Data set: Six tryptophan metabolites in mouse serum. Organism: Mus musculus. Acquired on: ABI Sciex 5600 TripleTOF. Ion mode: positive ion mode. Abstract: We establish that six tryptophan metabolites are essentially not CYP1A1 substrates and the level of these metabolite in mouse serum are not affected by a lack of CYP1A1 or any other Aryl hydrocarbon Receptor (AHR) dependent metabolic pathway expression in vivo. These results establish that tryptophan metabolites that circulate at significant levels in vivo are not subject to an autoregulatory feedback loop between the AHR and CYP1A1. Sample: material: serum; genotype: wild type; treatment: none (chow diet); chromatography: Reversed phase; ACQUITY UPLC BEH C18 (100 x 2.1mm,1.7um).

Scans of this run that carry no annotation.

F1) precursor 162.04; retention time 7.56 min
{70.062, 3% | 73.028, 100% | 116.072, 37%}

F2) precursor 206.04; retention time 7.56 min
{55.053, 92% | 146.063, 100%}

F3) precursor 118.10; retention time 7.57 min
{55.934, 9% | 56.941, 5% | 58.065, 100% | 59.073, 44% | 59.929, 7% | 71.928, 24% | 72.936, 85% | 76.930, 6% | 89.939, 41%}

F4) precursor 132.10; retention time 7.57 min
{56.962, 7% | 60.987, 14% | 62.927, 36% | 71.928, 19% | 72.933, 100% | 73.937, 31% | 86.095, 8% | 90.902, 57% | 90.937, 21% | 100.969, 14% | 114.964, 14%}

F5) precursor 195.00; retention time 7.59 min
{79.053, 54% | 79.059, 32% | 81.068, 22% | 91.054, 86% | 131.079, 55% | 163.073, 100% | 177.093, 96%}

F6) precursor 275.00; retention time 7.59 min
{95.085, 25% | 97.098, 17% | 105.069, 13% | 123.079, 100% | 124.082, 44% | 125.054, 19% | 125.081, 32% | 125.102, 15% | 130.974, 20% | 151.071, 16% | 153.081, 48% | 170.081, 11% | 170.094, 17% | 171.090, 48% | 195.056, 18% | 211.108, 13% | 229.054, 20% | 233.997, 27% | 239.033, 27% | 257.042, 21% | 257.159, 21% | 257.177, 49%}

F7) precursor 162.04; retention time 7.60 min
{55.931, 4% | 70.065, 5% | 73.027, 100% | 116.048, 13% | 116.067, 12% | 116.077, 12% | 119.071, 3% | 134.059, 10%}

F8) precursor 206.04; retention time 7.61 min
{73.029, 16% | 103.056, 19% | 107.089, 30% | 115.049, 41% | 131.051, 44% | 149.023, 23% | 171.111, 100% | 188.103, 79%}

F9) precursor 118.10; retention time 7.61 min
{55.932, 20% | 57.895, 3% | 58.065, 100% | 59.072, 32% | 71.928, 39% | 72.937, 81% | 76.932, 5% | 89.939, 20%}

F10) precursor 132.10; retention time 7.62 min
{51.024, 12% | 55.933, 20% | 61.924, 7% | 62.929, 32% | 71.929, 32% | 72.931, 51% | 72.938, 36% | 73.934, 13% | 73.941, 18% | 86.099, 20% | 89.941, 32% | 90.904, 100% | 90.936, 12% | 103.960, 32% | 113.957, 7%}

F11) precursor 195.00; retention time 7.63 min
{91.052, 11% | 95.043, 44% | 115.052, 24% | 120.059, 12% | 121.025, 37% | 137.058, 13% | 163.072, 100% | 167.064, 58% | 167.110, 43% | 177.084, 30%}

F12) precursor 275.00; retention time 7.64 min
{125.095, 87% | 127.011, 35% | 257.167, 100%}

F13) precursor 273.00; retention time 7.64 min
{81.070, 12% | 95.083, 5% | 95.090, 7% | 105.069, 8% | 123.080, 100% | 141.086, 11% | 151.074, 69% | 169.081, 61% | 169.113, 5% | 187.095, 11% | 255.104, 9% | 255.151, 6% | 255.161, 17%}

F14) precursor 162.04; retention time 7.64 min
{70.066, 16% | 73.029, 100% | 116.067, 30% | 116.074, 8% | 134.092, 18%}

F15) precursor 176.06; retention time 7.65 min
{176.068, 100%}

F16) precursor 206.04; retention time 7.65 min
{73.028, 100% | 188.068, 88%}

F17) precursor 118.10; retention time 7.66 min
{55.935, 5% | 55.945, 7% | 58.065, 100% | 59.073, 26% | 59.929, 3% | 71.930, 16% | 72.936, 64% | 89.942, 17%}

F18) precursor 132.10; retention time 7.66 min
{55.930, 8% | 62.927, 34% | 71.928, 9% | 72.936, 70% | 86.094, 35% | 90.902, 100% | 90.938, 26% | 113.955, 6% | 113.967, 17%}

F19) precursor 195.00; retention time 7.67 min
{67.056, 28% | 77.041, 11% | 79.060, 23% | 91.054, 41% | 93.065, 8% | 93.072, 17% | 121.025, 38% | 136.048, 20% | 149.097, 100% | 149.123, 10% | 159.078, 11%}

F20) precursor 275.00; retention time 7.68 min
{85.027, 35% | 124.992, 28% | 147.046, 62% | 170.998, 100% | 257.031, 41%}

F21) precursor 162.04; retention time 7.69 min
{70.064, 9% | 73.029, 100% | 116.059, 12% | 116.072, 12% | 144.061, 20%}

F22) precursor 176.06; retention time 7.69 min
{55.933, 100%}

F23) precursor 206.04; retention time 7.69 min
{73.024, 45% | 160.094, 100%}

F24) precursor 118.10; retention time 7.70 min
{55.934, 25% | 56.049, 3% | 56.941, 9% | 58.065, 100% | 59.072, 30% | 59.936, 6% | 71.929, 22% | 72.936, 62% | 76.931, 6% | 89.940, 17%}

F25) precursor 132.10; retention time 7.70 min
{55.938, 33% | 62.928, 27% | 71.929, 74% | 72.933, 40% | 72.941, 16% | 73.936, 24% | 73.946, 11% | 89.941, 50% | 90.900, 100% | 90.938, 24% | 90.944, 20%}

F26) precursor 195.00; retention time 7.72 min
{79.052, 7% | 121.066, 100% | 121.101, 35% | 123.013, 53% | 125.058, 27% | 131.087, 36% | 147.013, 38% | 149.090, 19% | 151.013, 19% | 163.080, 61% | 165.069, 20% | 167.116, 10% | 177.093, 42%}

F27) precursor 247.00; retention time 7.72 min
{79.056, 10% | 81.066, 2% | 81.072, 6% | 105.065, 2% | 109.066, 2% | 115.076, 2% | 119.092, 3% | 120.078, 7% | 123.115, 5% | 129.073, 7% | 131.086, 4% | 147.115, 28% | 157.099, 14% | 165.127, 10% | 174.126, 12% | 175.114, 3% | 193.124, 7% | 211.132, 100% | 219.137, 7% | 229.129, 5% | 229.147, 15%}

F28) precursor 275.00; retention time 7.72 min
{133.101, 16% | 167.066, 37% | 185.954, 39% | 199.062, 100% | 199.128, 40%}

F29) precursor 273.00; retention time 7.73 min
{57.032, 7% | 67.056, 9% | 79.053, 10% | 83.049, 6% | 91.053, 14% | 105.072, 20% | 109.103, 5% | 119.084, 4% | 123.077, 24% | 133.101, 86% | 142.961, 4% | 143.081, 15% | 151.069, 7% | 151.106, 35% | 161.095, 23% | 169.087, 10% | 179.105, 11% | 197.066, 5% | 197.115, 100% | 215.130, 11% | 227.062, 15% | 255.158, 76%}

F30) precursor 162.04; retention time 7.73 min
{70.062, 2% | 70.068, 6% | 73.029, 100% | 116.074, 51% | 133.069, 11%}

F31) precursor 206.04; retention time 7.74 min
{103.056, 80% | 160.097, 100%}

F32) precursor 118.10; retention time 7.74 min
{55.934, 25% | 58.065, 100% | 59.072, 30% | 71.927, 32% | 72.078, 4% | 72.936, 73% | 89.940, 17% | 89.948, 2%}

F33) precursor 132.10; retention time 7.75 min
{55.933, 11% | 56.934, 9% | 62.928, 8% | 71.929, 22% | 72.937, 66% | 73.937, 40% | 86.098, 5% | 89.938, 11% | 90.903, 100% | 90.940, 25% | 102.951, 8% | 113.958, 21% | 130.068, 3%}

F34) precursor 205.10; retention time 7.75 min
{55.934, 36% | 118.059, 35% | 141.070, 58% | 149.014, 79% | 188.065, 100%}

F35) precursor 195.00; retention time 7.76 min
{77.038, 37% | 95.055, 18% | 95.087, 6% | 107.048, 12% | 107.080, 12% | 123.076, 13% | 136.050, 14% | 139.007, 21% | 149.061, 7% | 149.097, 37% | 151.084, 30% | 154.025, 22% | 163.072, 100% | 177.095, 36%}

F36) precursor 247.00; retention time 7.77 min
{95.086, 17% | 113.025, 37% | 120.078, 94% | 135.049, 80% | 158.966, 22% | 203.139, 49% | 211.128, 100% | 229.111, 52% | 229.136, 52%}

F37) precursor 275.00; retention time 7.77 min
{95.083, 29% | 96.086, 58% | 105.070, 30% | 123.079, 61% | 125.084, 41% | 151.073, 18% | 157.965, 18% | 171.085, 10% | 171.100, 38% | 185.962, 10% | 189.098, 50% | 239.025, 23% | 257.163, 100%}

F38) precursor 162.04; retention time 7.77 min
{70.066, 7% | 73.028, 100% | 92.054, 6% | 98.959, 13% | 99.972, 4% | 116.068, 62% | 144.068, 4%}

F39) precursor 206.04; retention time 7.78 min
{73.029, 56% | 130.067, 100%}

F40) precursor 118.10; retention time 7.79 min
{55.933, 19% | 56.943, 3% | 58.065, 100% | 59.072, 30% | 71.929, 33% | 72.080, 2% | 72.936, 89% | 76.930, 11% | 89.940, 39%}

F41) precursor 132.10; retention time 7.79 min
{55.935, 36% | 62.926, 5% | 62.932, 11% | 71.929, 37% | 72.930, 16% | 72.939, 30% | 73.937, 32% | 86.094, 20% | 89.939, 30% | 90.055, 9% | 90.902, 100% | 90.937, 13% | 103.954, 13% | 113.948, 13% | 113.963, 7%}

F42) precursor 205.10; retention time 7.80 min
{72.935, 7% | 89.942, 22% | 130.921, 18% | 130.930, 58% | 132.080, 36% | 146.059, 9% | 149.027, 100% | 188.064, 21%}

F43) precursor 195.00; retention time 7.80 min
{77.039, 19% | 91.055, 66% | 93.074, 100% | 95.088, 34% | 131.079, 20% | 133.104, 40% | 139.110, 10% | 146.985, 31% | 149.083, 42% | 152.066, 32% | 163.077, 28% | 167.100, 11%}

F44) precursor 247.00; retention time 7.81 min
{99.046, 70% | 201.101, 100%}

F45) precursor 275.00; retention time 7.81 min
{81.069, 10% | 95.081, 14% | 121.064, 16% | 123.081, 39% | 124.086, 39% | 125.087, 20% | 152.079, 17% | 170.096, 41% | 171.094, 76% | 255.158, 11% | 257.124, 25% | 257.151, 17% | 257.164, 100%}

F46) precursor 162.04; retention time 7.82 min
{55.934, 5% | 70.066, 14% | 72.041, 8% | 73.029, 100% | 116.046, 10% | 116.069, 54% | 134.065, 18% | 144.067, 11%}

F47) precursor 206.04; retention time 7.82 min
{77.038, 35% | 160.099, 100%}

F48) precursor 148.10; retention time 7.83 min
{102.951, 100%}

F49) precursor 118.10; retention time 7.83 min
{55.935, 17% | 56.942, 6% | 58.065, 100% | 59.073, 32% | 71.930, 25% | 72.937, 62% | 76.930, 4% | 89.940, 21%}

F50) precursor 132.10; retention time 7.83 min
{55.933, 11% | 62.932, 23% | 71.926, 3% | 71.929, 6% | 72.935, 35% | 73.937, 18% | 86.100, 9% | 89.941, 12% | 90.904, 100% | 90.941, 2% | 113.963, 5%}

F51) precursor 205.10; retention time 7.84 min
{115.056, 30% | 119.082, 15% | 130.924, 96% | 130.931, 48% | 143.077, 100% | 149.018, 34% | 149.023, 68% | 188.072, 57%}

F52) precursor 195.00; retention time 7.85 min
{65.037, 22% | 81.070, 41% | 95.046, 13% | 121.064, 75% | 121.101, 95% | 149.104, 100% | 151.075, 22% | 167.108, 47% | 177.094, 12% | 177.126, 12%}

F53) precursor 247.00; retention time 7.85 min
{125.093, 25% | 161.853, 56% | 171.099, 43% | 210.878, 16% | 219.133, 65% | 229.099, 67% | 229.117, 33% | 229.138, 100%}

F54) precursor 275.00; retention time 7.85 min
{83.084, 6% | 125.097, 8% | 130.064, 18% | 139.953, 8% | 185.960, 7% | 189.028, 100% | 217.082, 16%}

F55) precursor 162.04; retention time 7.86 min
{55.936, 8% | 62.982, 9% | 70.064, 10% | 70.068, 2% | 73.029, 100% | 98.959, 3% | 116.070, 70% | 146.099, 13%}

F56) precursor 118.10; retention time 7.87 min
{55.933, 10% | 55.944, 4% | 58.065, 93% | 59.072, 35% | 71.928, 47% | 72.082, 4% | 72.937, 100% | 72.975, 6% | 76.931, 22% | 89.938, 33%}

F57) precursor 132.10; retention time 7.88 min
{55.933, 5% | 56.933, 4% | 62.929, 22% | 71.928, 23% | 72.935, 49% | 73.939, 33% | 89.940, 14% | 90.902, 100% | 90.934, 12% | 90.944, 16% | 103.953, 7% | 113.963, 17%}

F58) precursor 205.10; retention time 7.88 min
{55.929, 25% | 115.053, 35% | 118.065, 12% | 119.084, 36% | 130.933, 100% | 146.055, 26% | 149.019, 53% | 187.026, 45%}

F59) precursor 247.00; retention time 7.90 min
{172.851, 58% | 173.092, 87% | 229.082, 100% | 229.155, 33%}

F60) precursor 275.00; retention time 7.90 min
{85.029, 6% | 86.031, 6% | 189.028, 100% | 233.995, 10%}

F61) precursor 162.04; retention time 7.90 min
{55.931, 6% | 57.932, 3% | 70.063, 5% | 73.028, 100% | 91.051, 6% | 116.074, 46% | 133.065, 4% | 134.070, 5%}

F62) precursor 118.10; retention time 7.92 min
{55.934, 17% | 56.944, 3% | 58.065, 100% | 59.073, 28% | 61.929, 2% | 71.929, 33% | 72.937, 69% | 89.939, 20% | 100.944, 7%}

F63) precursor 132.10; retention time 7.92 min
{55.934, 18% | 62.927, 53% | 71.929, 29% | 72.937, 68% | 73.939, 31% | 86.092, 9% | 89.938, 6% | 90.903, 100% | 90.940, 18% | 103.952, 19% | 113.956, 13% | 114.966, 3%}
